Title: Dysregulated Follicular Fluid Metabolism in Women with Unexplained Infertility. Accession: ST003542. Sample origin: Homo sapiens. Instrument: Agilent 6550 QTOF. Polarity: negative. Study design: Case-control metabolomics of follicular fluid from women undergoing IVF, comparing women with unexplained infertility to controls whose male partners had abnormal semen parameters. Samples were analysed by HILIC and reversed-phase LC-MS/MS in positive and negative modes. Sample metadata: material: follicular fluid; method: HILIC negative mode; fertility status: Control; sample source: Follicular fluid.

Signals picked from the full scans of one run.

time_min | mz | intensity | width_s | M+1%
20.50 | 333.1002 | 9.2e2 | 49 | -
20.54 | 672.9973 | 1.5e3 | 60 | -
20.54 | 564.9820 | 1.4e3 | 19 | -
20.54 | 422.9835 | 1.4e3 | 88 | -
20.54 | 584.9890 | 1.3e3 | 26 | -
20.54 | 624.9924 | 1.3e3 | 42 | -
20.54 | 761.0029 | 1.3e3 | 87 | -
20.54 | 558.9917 | 1.2e3 | 67 | -
20.54 | 793.0003 | 1.2e3 | 71 | -
20.54 | 746.9955 | 1.2e3 | 62 | -
20.54 | 644.9970 | 1.2e3 | 49 | -
20.54 | 823.6112 | 1.2e3 | 111 | -
20.54 | 803.0070 | 1.2e3 | 75 | -
20.54 | 576.9933 | 1.1e3 | 62 | -
20.54 | 666.9962 | 1.1e3 | 26 | -
20.54 | 568.9925 | 1.1e3 | 39 | -
20.54 | 570.9907 | 1.1e3 | 34 | -
20.54 | 987.0086 | 1.1e3 | 46 | -
20.54 | 835.6264 | 1.0e3 | 102 | -
20.54 | 582.9839 | 1.0e3 | 26 | -
20.54 | 538.9845 | 1.0e3 | 55 | -
20.54 | 438.2723 | 8.7e2 | 164 | -
20.54 | 632.9928 | 8.6e2 | 81 | -
20.54 | 888.0100 | 7.1e2 | 15 | -
20.58 | 480.9860 | 1.6e3 | 47 | -
20.58 | 596.9877 | 1.5e3 | 52 | -
20.58 | 628.9927 | 1.5e3 | 47 | -
20.58 | 707.0018 | 1.4e3 | 65 | -
20.58 | 716.9990 | 1.4e3 | 53 | -
20.58 | 544.9891 | 1.3e3 | 34 | -
20.58 | 450.9778 | 1.3e3 | 20 | -
20.58 | 504.9848 | 1.3e3 | 29 | -
20.58 | 578.9919 | 1.3e3 | 60 | -
20.58 | 498.9880 | 1.3e3 | 40 | -
20.58 | 602.9925 | 1.3e3 | 53 | -
20.58 | 356.9780 | 1.3e3 | 23 | -
20.58 | 742.9971 | 1.3e3 | 77 | -
20.58 | 524.9870 | 1.2e3 | 35 | -
20.58 | 522.9840 | 1.2e3 | 26 | -
20.58 | 710.9993 | 1.2e3 | 91 | -
